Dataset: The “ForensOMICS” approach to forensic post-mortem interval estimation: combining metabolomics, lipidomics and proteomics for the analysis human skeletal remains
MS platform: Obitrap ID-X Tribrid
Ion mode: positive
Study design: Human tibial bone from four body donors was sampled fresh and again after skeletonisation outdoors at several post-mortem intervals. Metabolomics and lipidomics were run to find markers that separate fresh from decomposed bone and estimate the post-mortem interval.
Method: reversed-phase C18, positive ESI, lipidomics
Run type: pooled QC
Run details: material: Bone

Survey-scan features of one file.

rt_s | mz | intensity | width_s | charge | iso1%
587 | 918.773 | 2.0e6 | 11 | 1 | 62
587 | 992.808 | 1.2e6 | 7 | 1 | 48
587 | 1001.818 | 7.2e5 | 30 | - | -
587 | 863.671 | 3.8e5 | 9 | - | -
587 | 668.616 | 3.7e5 | 3 | - | -
587 | 980.843 | 1.1e6 | 7 | - | -
587 | 927.726 | 8.4e5 | 22 | - | -
587 | 995.831 | 5.0e5 | 11 | 1 | 74
587 | 1003.834 | 4.8e5 | 16 | - | -
587 | 815.669 | 4.8e5 | 4 | 1 | 65
587 | 438.342 | 3.9e5 | 57 | - | -
588 | 916.757 | 8.5e5 | 11 | 1 | 91
588 | 829.714 | 1.6e6 | 13 | - | -
588 | 944.790 | 7.4e5 | 9 | 1 | 75
589 | 857.682 | 1.0e6 | 13 | - | -
589 | 592.753 | 7.0e5 | 7 | - | -
589 | 744.586 | 5.5e5 | 15 | 1 | 59
590 | 987.781 | 1.2e6 | 14 | - | -
590 | 656.581 | 9.4e5 | 4 | 1 | 45
590 | 369.352 | 7.4e5 | 13 | 1 | 38
590 | 875.752 | 5.2e5 | 25 | - | -
590 | 663.570 | 3.9e5 | 4 | - | -
591 | 817.714 | 1.9e6 | 6 | 1 | 56
591 | 938.761 | 1.9e6 | 15 | - | -
591 | 684.613 | 5.3e5 | 4 | - | -
591 | 598.576 | 3.8e5 | 5 | - | -
591 | 624.591 | 3.7e5 | 5 | - | -
591 | 466.373 | 3.5e5 | 9 | - | -
591 | 660.985 | 3.9e5 | 19 | - | -
591 | 636.779 | 3.7e5 | 5 | - | -
592 | 693.685 | 1.3e6 | 5 | 1 | 49
592 | 1014.799 | 6.5e5 | 13 | - | -
592 | 583.075 | 4.0e5 | 6 | - | -
593 | 884.732 | 2.0e6 | 14 | 1 | 51
593 | 527.434 | 1.6e6 | 33 | - | -
593 | 800.057 | 1.5e6 | 2 | - | -
593 | 910.750 | 1.4e6 | 12 | 2 | 59
593 | 848.732 | 1.0e6 | 17 | 1 | 59
593 | 469.393 | 8.9e5 | 21 | - | -
593 | 934.286 | 7.8e5 | 4 | - | -
593 | 935.286 | 7.7e5 | 4 | 1 | 92
593 | 876.660 | 7.5e5 | 5 | - | -
593 | 1012.862 | 7.4e5 | 14 | - | -
593 | 887.608 | 6.9e5 | 6 | 2 | 69
593 | 466.410 | 6.1e5 | 10 | - | -
593 | 844.585 | 5.2e5 | 7 | - | -
593 | 541.450 | 4.6e5 | 7 | - | -
593 | 532.384 | 4.4e5 | 16 | - | -
593 | 510.436 | 4.1e5 | 14 | - | -
593 | 760.577 | 4.0e5 | 8 | - | -
593 | 497.424 | 3.9e5 | 37 | - | -
593 | 837.089 | 3.9e5 | 10 | - | -
593 | 684.561 | 3.8e5 | 17 | - | -
594 | 674.643 | 4.5e5 | 4 | - | -
595 | 644.594 | 1.7e6 | 4 | 1 | 38
595 | 563.403 | 7.7e5 | 2 | - | -
595 | 830.717 | 6.6e5 | 12 | - | -
595 | 667.670 | 6.3e5 | 4 | 1 | 52
595 | 534.052 | 5.8e5 | 5 | - | -
595 | 710.627 | 4.1e5 | 4 | - | -
595 | 899.671 | 3.9e5 | 8 | - | -
595 | 1038.879 | 5.4e5 | 12 | - | -
596 | 1013.797 | 9.2e5 | 13 | - | -
598 | 768.670 | 2.0e6 | 6 | 1 | 58
598 | 796.696 | 1.8e6 | 8 | 1 | 32
598 | 971.787 | 1.6e6 | 16 | - | -
598 | 938.777 | 1.5e6 | 10 | - | -
598 | 801.695 | 1.1e6 | 9 | - | -
598 | 682.597 | 9.3e5 | 8 | 1 | 51
598 | 883.774 | 8.4e5 | 6 | - | -
598 | 925.688 | 6.5e5 | 9 | 1 | 63
598 | 696.592 | 5.5e5 | 3 | - | -
598 | 866.097 | 4.5e5 | 24 | - | -
598 | 697.596 | 4.2e5 | 3 | - | -
598 | 978.784 | 4.1e5 | 12 | - | -
598 | 1009.744 | 3.7e5 | 23 | - | -
598 | 585.440 | 3.6e5 | 27 | - | -
599 | 708.613 | 1.2e6 | 11 | 1 | 57
599 | 1022.884 | 6.9e5 | 16 | - | -
600 | 607.429 | 5.9e5 | 8 | - | -
600 | 901.769 | 3.8e5 | 11 | - | -
600 | 638.972 | 3.6e5 | 14 | - | -
600 | 728.676 | 2.0e6 | 5 | 1 | 50
600 | 823.720 | 1.3e6 | 9 | - | -
600 | 941.817 | 6.8e5 | 6 | - | -
600 | 802.699 | 5.9e5 | 11 | - | -
600 | 621.770 | 4.2e5 | 5 | - | -
600 | 945.784 | 4.1e5 | 4 | - | -
601 | 892.788 | 9.7e5 | 8 | - | -
601 | 998.805 | 9.6e5 | 16 | - | -
601 | 821.704 | 8.9e5 | 7 | - | -
601 | 840.725 | 4.3e5 | 12 | - | -
601 | 736.643 | 4.1e5 | 13 | - | -
602 | 662.644 | 9.6e5 | 4 | 1 | 53
603 | 940.813 | 9.0e5 | 7 | - | -
603 | 951.704 | 4.6e5 | 13 | 1 | 66
603 | 1004.808 | 4.3e5 | 11 | - | -
603 | 835.584 | 1.5e6 | 10 | - | -
603 | 912.726 | 8.0e5 | 10 | - | -
603 | 910.123 | 4.3e5 | 2 | - | -
603 | 560.519 | 4.0e5 | 3 | - | -
603 | 871.757 | 3.7e5 | 7 | - | -
604 | 997.803 | 1.3e6 | 15 | - | -
604 | 857.598 | 1.1e6 | 15 | - | -
604 | 981.791 | 6.1e5 | 16 | - | -
605 | 650.643 | 1.1e6 | 5 | 1 | 64
605 | 682.597 | 8.7e5 | 4 | - | -
605 | 734.628 | 8.7e5 | 9 | 1 | 56
605 | 868.707 | 7.3e5 | 16 | - | -
605 | 846.291 | 6.9e5 | 5 | - | -
605 | 550.419 | 4.5e5 | 12 | - | -
605 | 919.809 | 3.9e5 | 6 | - | -
605 | 529.461 | 3.9e5 | 7 | - | -
605 | 847.292 | 6.2e5 | 5 | - | -
606 | 848.290 | 6.1e5 | 4 | 1 | 56
606 | 988.851 | 3.8e5 | 10 | - | -
607 | 624.628 | 9.8e5 | 5 | 1 | 54
607 | 940.775 | 4.8e5 | 4 | - | -
607 | 817.690 | 6.9e5 | 10 | 1 | 69
607 | 760.644 | 5.6e5 | 7 | 1 | 56
607 | 837.089 | 3.8e5 | 13 | - | -
607 | 896.778 | 3.8e5 | 10 | - | -
608 | 894.769 | 1.3e6 | 12 | - | -
608 | 866.743 | 1.4e6 | 12 | 1 | 63
608 | 865.594 | 5.0e5 | 14 | - | -
609 | 954.827 | 4.5e5 | 5 | - | -
610 | 668.654 | 2.0e6 | 5 | 1 | 54
610 | 920.739 | 9.4e5 | 13 | - | -
610 | 888.110 | 4.0e5 | 5 | - | -
610 | 568.401 | 3.9e5 | 18 | - | -
610 | 893.717 | 1.9e6 | 13 | 1 | 73
610 | 647.458 | 1.1e6 | 18 | 1 | 52
610 | 867.702 | 9.5e5 | 19 | - | -
610 | 812.695 | 5.0e5 | 5 | 1 | 57
611 | 897.712 | 4.3e5 | 6 | - | -
611 | 844.740 | 4.1e5 | 3 | - | -
612 | 698.665 | 4.2e5 | 5 | 1 | 66
612 | 666.639 | 3.7e5 | 5 | - | -
612 | 658.610 | 6.9e5 | 4 | 1 | 47
614 | 1008.303 | 1.3e6 | 4 | 1 | 73
614 | 850.747 | 1.0e6 | 7 | 1 | 43
614 | 859.699 | 5.5e5 | 7 | - | -
614 | 554.058 | 5.1e5 | 2 | - | -
614 | 513.888 | 3.8e5 | 11 | - | -
614 | 876.763 | 2.1e6 | 9 | 1 | 50
614 | 919.733 | 1.8e6 | 10 | - | -
614 | 921.792 | 1.4e6 | 11 | - | -
614 | 985.823 | 9.1e5 | 12 | - | -
614 | 965.794 | 7.9e5 | 3 | - | -
614 | 1007.287 | 7.9e5 | 3 | - | -
614 | 884.779 | 7.3e5 | 9 | - | -
614 | 980.846 | 6.0e5 | 9 | 1 | 46
614 | 843.582 | 5.7e5 | 4 | 1 | 74
614 | 979.836 | 4.5e5 | 16 | - | -
614 | 892.705 | 4.1e5 | 10 | - | -
614 | 585.476 | 3.9e5 | 9 | - | -
615 | 926.797 | 7.8e5 | 7 | 1 | 46
615 | 583.075 | 4.1e5 | 5 | - | -
616 | 577.743 | 6.5e5 | 16 | - | -
616 | 928.800 | 3.5e5 | 15 | 1 | 58
616 | 840.755 | 3.5e5 | 5 | - | -
617 | 383.331 | 4.3e5 | 6 | - | -
617 | 867.778 | 1.1e6 | 14 | - | -
617 | 865.687 | 6.6e5 | 4 | 1 | 48
617 | 917.716 | 6.3e5 | 6 | - | -
617 | 949.722 | 4.1e5 | 9 | - | -
618 | 982.805 | 1.2e6 | 27 | - | -
618 | 911.804 | 1.1e6 | 12 | - | -
618 | 1010.853 | 1.0e6 | 15 | - | -
618 | 562.534 | 1.0e6 | 7 | 1 | 47
618 | 894.801 | 7.8e5 | 6 | - | -
618 | 968.821 | 6.5e5 | 11 | - | -
618 | 901.688 | 4.8e5 | 4 | 1 | 50
618 | 722.628 | 3.8e5 | 9 | - | -
618 | 891.701 | 7.7e5 | 10 | - | -
618 | 620.436 | 4.6e5 | 39 | - | -
619 | 699.594 | 3.6e5 | 10 | - | -
620 | 910.122 | 3.7e5 | 4 | - | -
621 | 660.985 | 5.4e5 | 30 | - | -
621 | 621.769 | 3.9e5 | 10 | - | -
622 | 973.816 | 3.6e5 | 10 | - | -
623 | 902.779 | 1.7e6 | 13 | 1 | 59
623 | 698.607 | 1.7e6 | 5 | 1 | 43
623 | 906.879 | 9.4e5 | 9 | 1 | 56
623 | 906.859 | 7.7e5 | 5 | - | -
623 | 927.704 | 7.5e5 | 10 | - | -
623 | 1011.857 | 5.7e5 | 15 | - | -
623 | 553.724 | 5.0e5 | 3 | - | -
623 | 873.740 | 4.7e5 | 4 | - | -
623 | 840.724 | 3.6e5 | 4 | - | -
623 | 519.042 | 3.6e5 | 19 | 3 | 121
623 | 726.638 | 1.1e6 | 5 | 1 | 49
623 | 999.828 | 5.1e5 | 7 | - | -
624 | 974.834 | 1.2e6 | 10 | - | -
624 | 874.748 | 8.6e5 | 12 | - | -
624 | 548.727 | 5.5e5 | 5 | - | -
624 | 663.570 | 4.4e5 | 6 | - | -
624 | 568.735 | 4.1e5 | 7 | - | -
624 | 1038.887 | 3.7e5 | 11 | - | -
625 | 684.613 | 1.5e6 | 4 | 1 | 51
